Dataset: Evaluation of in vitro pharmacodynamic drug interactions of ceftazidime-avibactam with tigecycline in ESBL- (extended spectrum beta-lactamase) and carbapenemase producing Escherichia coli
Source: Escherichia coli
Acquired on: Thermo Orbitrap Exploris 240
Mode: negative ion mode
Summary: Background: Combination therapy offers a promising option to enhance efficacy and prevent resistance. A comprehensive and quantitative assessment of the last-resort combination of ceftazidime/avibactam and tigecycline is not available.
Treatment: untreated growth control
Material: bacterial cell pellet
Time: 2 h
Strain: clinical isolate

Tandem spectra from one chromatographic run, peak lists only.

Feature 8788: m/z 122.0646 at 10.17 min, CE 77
mz,intensity
76.0318,100
61.9887,77
94.0304,26
89.0696,21

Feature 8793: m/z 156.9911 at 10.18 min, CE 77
mz,intensity
59.0139,100
61.8816,6
90.7448,5
80.7755,4
125.6035,4

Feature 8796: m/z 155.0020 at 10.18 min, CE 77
mz,intensity
42.9298,100

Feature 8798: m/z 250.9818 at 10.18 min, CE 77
mz,intensity
107.7754,100
66.5950,89
53.2642,89
205.4266,88
68.9933,83
90.9058,80
93.9950,80
167.3054,78
71.6032,77

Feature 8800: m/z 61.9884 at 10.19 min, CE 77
mz,intensity
61.9885,100
45.9935,6

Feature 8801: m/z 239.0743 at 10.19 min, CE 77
mz,intensity
108.0426,100
77.0287,26
239.0705,4
77.0581,3
89.9014,3
54.0050,3

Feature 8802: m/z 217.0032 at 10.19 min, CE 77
mz,intensity
59.0139,100
174.9928,35
217.0037,16
62.9915,5
179.8131,5

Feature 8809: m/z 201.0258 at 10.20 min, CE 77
mz,intensity
59.0140,100
201.0263,8
157.0367,7
74.8532,3
69.3829,3
56.8063,3

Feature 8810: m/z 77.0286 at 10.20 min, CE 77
mz,intensity
77.0287,100
40.8604,5
48.2685,5

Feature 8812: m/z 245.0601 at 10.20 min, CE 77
mz,intensity
160.0828,100
61.9885,50
143.0565,9
112.3117,8

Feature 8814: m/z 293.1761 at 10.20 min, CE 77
mz,intensity
221.1550,100
220.1477,43
236.1065,33
89.8662,9

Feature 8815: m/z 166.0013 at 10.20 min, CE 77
mz,intensity
108.0425,100
68.6782,17
131.9424,15
88.4669,15

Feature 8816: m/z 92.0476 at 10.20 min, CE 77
mz,intensity
92.0477,100
65.0151,28
52.0079,13

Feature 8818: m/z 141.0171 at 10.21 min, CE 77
mz,intensity
59.0139,100

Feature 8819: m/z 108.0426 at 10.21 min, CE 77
mz,intensity
77.0286,100
108.0426,46

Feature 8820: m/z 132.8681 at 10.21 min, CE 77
mz,intensity
132.8681,100
68.9140,3
126.4820,3
50.7966,3
55.9001,3
42.4374,3
51.7980,3
78.5676,2
44.8772,2

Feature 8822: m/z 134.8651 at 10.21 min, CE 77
mz,intensity
134.8656,100
73.1878,4
52.6324,4
61.5967,3
71.6635,3
44.2067,3
80.9466,3

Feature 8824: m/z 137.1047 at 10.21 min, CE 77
mz,intensity
137.1051,100
49.9004,11
80.0838,10
42.0712,10

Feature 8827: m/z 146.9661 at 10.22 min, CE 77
mz,intensity
61.9885,100
45.9935,4

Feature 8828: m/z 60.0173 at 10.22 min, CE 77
mz,intensity
60.0173,100

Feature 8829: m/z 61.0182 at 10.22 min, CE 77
mz,intensity
61.0182,100

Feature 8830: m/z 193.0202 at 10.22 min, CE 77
mz,intensity
61.9885,100
108.0425,12
77.0289,3
45.9936,3

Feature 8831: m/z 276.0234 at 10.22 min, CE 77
mz,intensity
171.0094,100
168.9935,83
185.0254,46
229.0147,44
67.9078,35

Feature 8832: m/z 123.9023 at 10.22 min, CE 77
mz,intensity
123.9023,100
44.5846,6
72.2423,6
87.8466,6
77.5142,6
45.2018,6
68.2075,6
51.3618,6
62.8855,6
67.7949,5

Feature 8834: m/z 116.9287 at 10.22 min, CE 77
mz,intensity
116.9287,100
99.9259,42
52.9026,8
58.0225,8

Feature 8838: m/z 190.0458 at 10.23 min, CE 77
mz,intensity
108.0426,100
77.0286,36
54.6328,5
60.4365,5
83.3424,5
76.4645,4
69.5755,4
75.4809,4

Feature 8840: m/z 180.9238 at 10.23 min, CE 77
mz,intensity
83.0252,100
83.9880,20
153.8897,18
54.0206,18

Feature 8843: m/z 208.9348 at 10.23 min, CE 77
mz,intensity
108.5921,100
60.5024,90
72.9163,90
50.0206,80
104.9562,73
72.5127,73
147.2024,69

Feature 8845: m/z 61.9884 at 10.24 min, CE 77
mz,intensity
61.9885,100
45.9935,7

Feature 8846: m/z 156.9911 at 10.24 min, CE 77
mz,intensity
59.0139,100
53.9657,5
82.0237,5

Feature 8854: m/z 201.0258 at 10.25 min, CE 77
mz,intensity
59.0139,100
201.0262,10
157.0363,6
56.0430,2

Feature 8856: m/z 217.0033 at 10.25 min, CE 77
mz,intensity
59.0140,100
174.9925,24
217.0030,7
129.1190,5
62.0371,5

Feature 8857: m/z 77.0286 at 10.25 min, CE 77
mz,intensity
77.0286,100
55.2862,7
61.3724,7
50.7982,7
57.0074,6

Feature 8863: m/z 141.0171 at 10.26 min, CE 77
mz,intensity
59.0139,100

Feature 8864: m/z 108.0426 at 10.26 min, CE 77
mz,intensity
77.0286,100
108.0426,41

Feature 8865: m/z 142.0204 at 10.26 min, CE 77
mz,intensity
59.0140,100
60.0173,79
116.9473,7
65.7624,6
49.8757,6

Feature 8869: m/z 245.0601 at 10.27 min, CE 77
mz,intensity
160.0828,100
61.9884,61
92.0901,11
158.0346,11

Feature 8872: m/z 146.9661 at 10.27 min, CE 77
mz,intensity
61.9885,100
45.9935,4

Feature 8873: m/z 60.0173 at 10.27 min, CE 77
mz,intensity
60.0173,100

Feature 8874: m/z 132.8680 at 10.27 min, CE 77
mz,intensity
132.8681,100
69.8479,3
49.1035,3
118.2584,3

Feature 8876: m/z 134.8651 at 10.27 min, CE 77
mz,intensity
134.8657,100
126.5918,3
67.8319,3
77.5395,3
62.2105,3

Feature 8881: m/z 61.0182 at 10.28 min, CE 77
mz,intensity
61.0182,100

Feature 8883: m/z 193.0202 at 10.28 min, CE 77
mz,intensity
61.9885,100
108.0430,10
122.8429,3
183.1907,3
89.9263,2

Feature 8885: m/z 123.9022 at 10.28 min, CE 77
mz,intensity
123.9023,100
93.2891,6
98.4908,6
78.1831,6
86.8849,5
70.0443,5
70.1268,5

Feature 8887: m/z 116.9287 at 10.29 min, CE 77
mz,intensity
116.9288,100
99.9259,33
40.9122,5

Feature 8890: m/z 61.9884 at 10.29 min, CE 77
mz,intensity
61.9885,100
45.9935,7

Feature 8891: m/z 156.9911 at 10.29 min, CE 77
mz,intensity
59.0140,100
41.3434,5
122.6008,5
69.7888,5
113.9699,4
41.8522,4
79.8638,4

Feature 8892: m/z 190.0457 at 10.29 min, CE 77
mz,intensity
108.0425,100
77.0285,37
99.0585,7
46.0209,7

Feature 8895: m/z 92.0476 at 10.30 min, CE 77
mz,intensity
92.0477,100
65.0145,18
64.9969,14

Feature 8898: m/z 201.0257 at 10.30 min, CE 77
mz,intensity
59.0139,100
201.0265,7
157.0363,6
49.9905,3
71.0553,2

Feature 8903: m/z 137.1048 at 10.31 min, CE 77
mz,intensity
137.1049,100
90.9649,12
71.0494,11
94.9806,11

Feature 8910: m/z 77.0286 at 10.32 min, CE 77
mz,intensity
77.0287,100
70.5237,11
65.3271,10
49.4773,9

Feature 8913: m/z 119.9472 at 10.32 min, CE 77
mz,intensity
61.9885,100
75.1820,10
116.4555,8
69.3288,8
76.6901,7

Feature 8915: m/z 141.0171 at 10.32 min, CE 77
mz,intensity
59.0139,100

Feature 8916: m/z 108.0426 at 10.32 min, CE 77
mz,intensity
77.0287,100
108.0426,46
51.2710,3
46.6600,3
55.8431,2
46.4886,2

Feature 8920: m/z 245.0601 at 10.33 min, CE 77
mz,intensity
160.0829,100
61.9884,53
73.9767,12
108.9377,11

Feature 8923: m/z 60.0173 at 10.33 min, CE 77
mz,intensity
60.0173,100

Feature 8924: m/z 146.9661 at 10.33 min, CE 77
mz,intensity
61.9885,100
45.9936,4

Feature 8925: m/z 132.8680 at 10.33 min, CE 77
mz,intensity
132.8681,100
104.1082,3
65.5355,3

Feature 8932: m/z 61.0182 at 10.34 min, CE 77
mz,intensity
61.0182,100

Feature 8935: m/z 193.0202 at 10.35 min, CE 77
mz,intensity
61.9885,100
57.0344,8
190.8602,7
144.8281,7
130.0720,7

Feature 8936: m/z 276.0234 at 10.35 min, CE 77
mz,intensity
171.0089,100
168.9937,71
229.0146,45
196.9986,41
185.0253,31
112.9570,29
52.9482,29

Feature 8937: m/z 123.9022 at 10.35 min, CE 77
mz,intensity
123.9024,100
87.5351,7
49.4069,6

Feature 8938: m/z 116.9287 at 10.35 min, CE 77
mz,intensity
116.9288,100
99.9258,38

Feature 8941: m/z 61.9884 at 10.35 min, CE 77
mz,intensity
61.9885,100
45.9936,7

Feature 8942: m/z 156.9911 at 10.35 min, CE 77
mz,intensity
59.0140,100
61.9839,5
49.0251,4

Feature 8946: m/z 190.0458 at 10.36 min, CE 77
mz,intensity
108.0430,100
77.0287,57
79.0279,22

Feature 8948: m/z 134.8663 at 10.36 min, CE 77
mz,intensity
134.8656,100
86.2544,3
117.2758,3
41.4392,3

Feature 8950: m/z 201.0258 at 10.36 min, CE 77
mz,intensity
59.0140,100
201.0255,13
157.0363,6
170.7167,3
102.2080,3
54.7548,3
46.6872,3
140.5054,2

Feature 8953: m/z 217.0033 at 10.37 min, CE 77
mz,intensity
59.0139,100
174.9928,29
217.0040,8
132.1458,5
76.9901,5

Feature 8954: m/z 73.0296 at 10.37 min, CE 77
mz,intensity
73.0296,100

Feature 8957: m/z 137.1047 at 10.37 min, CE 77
mz,intensity
137.1049,100
44.7085,11
89.3945,10
75.2406,10
58.8156,9
67.7775,8

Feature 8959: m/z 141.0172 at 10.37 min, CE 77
mz,intensity
59.0140,100

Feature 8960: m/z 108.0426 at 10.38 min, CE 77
mz,intensity
77.0286,100
108.0425,37
90.7265,5
83.6102,4
71.4590,4
69.3473,4
71.1751,4
104.0828,4
85.2263,4
43.8376,4

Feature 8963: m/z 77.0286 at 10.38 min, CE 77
mz,intensity
77.0287,100
66.2435,15
61.3467,14
42.0279,12
43.0316,12
55.8286,12

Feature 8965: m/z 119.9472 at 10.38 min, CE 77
mz,intensity
61.9885,100
66.7933,10
62.4117,9
64.6480,9

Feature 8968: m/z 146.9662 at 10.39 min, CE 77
mz,intensity
61.9885,100
45.9935,3

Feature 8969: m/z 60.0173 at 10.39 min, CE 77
mz,intensity
60.0173,100
59.0140,1

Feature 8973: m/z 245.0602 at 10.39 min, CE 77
mz,intensity
160.0827,100
61.9886,71
193.0058,13
84.0876,11

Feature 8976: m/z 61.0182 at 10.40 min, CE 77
mz,intensity
61.0182,100

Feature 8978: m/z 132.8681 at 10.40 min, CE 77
mz,intensity
132.8681,100
89.8928,3
43.0312,3
113.1045,3

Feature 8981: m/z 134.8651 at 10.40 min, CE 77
mz,intensity
134.8656,100
45.0003,3
72.0781,3
85.1218,3

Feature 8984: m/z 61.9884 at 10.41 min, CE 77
mz,intensity
61.9885,100
45.9935,7

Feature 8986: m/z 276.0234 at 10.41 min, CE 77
mz,intensity
171.0095,100
168.9937,94
196.9991,43
187.0036,39
185.0255,33
112.9568,28

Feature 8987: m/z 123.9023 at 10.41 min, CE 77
mz,intensity
123.9023,100
72.8290,6
41.7579,6
61.4148,5
74.9640,5
41.7605,5
94.0302,5
42.6045,5
108.3777,5
41.5050,5

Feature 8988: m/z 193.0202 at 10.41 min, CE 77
mz,intensity
61.9885,100
108.0425,17
132.5903,15
49.5970,15
103.6647,14
61.9923,13

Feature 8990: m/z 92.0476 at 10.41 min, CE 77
mz,intensity
92.0477,100
65.0148,28
57.5975,16
73.1725,15

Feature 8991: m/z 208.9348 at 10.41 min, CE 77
mz,intensity
154.2439,100
59.3030,95
116.2527,92
52.8877,88
146.0667,82
63.4707,79
56.2445,78

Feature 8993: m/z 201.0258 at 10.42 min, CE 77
mz,intensity
59.0139,100
201.0263,11
157.0360,6
145.8635,3

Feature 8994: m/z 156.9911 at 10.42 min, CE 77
mz,intensity
59.0139,100
46.0581,8
112.9968,7
70.0206,6

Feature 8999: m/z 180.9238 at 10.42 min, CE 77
mz,intensity
83.0255,100
62.4183,27
43.9449,26
45.2644,25
159.4890,25

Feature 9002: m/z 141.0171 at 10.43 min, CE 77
mz,intensity
59.0139,100

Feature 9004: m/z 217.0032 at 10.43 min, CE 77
mz,intensity
59.0139,100
174.9931,24
217.0033,9
152.1606,4

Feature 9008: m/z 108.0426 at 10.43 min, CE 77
mz,intensity
77.0286,100
108.0427,38
85.8445,7
49.2709,6
91.7303,6
68.9574,6

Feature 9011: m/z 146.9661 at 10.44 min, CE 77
mz,intensity
61.9885,100
45.9935,4

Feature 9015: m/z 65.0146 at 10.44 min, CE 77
mz,intensity
65.0147,100
57.4288,6

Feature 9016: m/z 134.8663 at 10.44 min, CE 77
mz,intensity
134.8657,100
134.8946,26

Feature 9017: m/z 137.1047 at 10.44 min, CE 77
mz,intensity
137.1049,100
69.8968,9

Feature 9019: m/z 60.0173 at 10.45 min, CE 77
mz,intensity
60.0173,100

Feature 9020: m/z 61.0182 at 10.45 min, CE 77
mz,intensity
61.0182,100
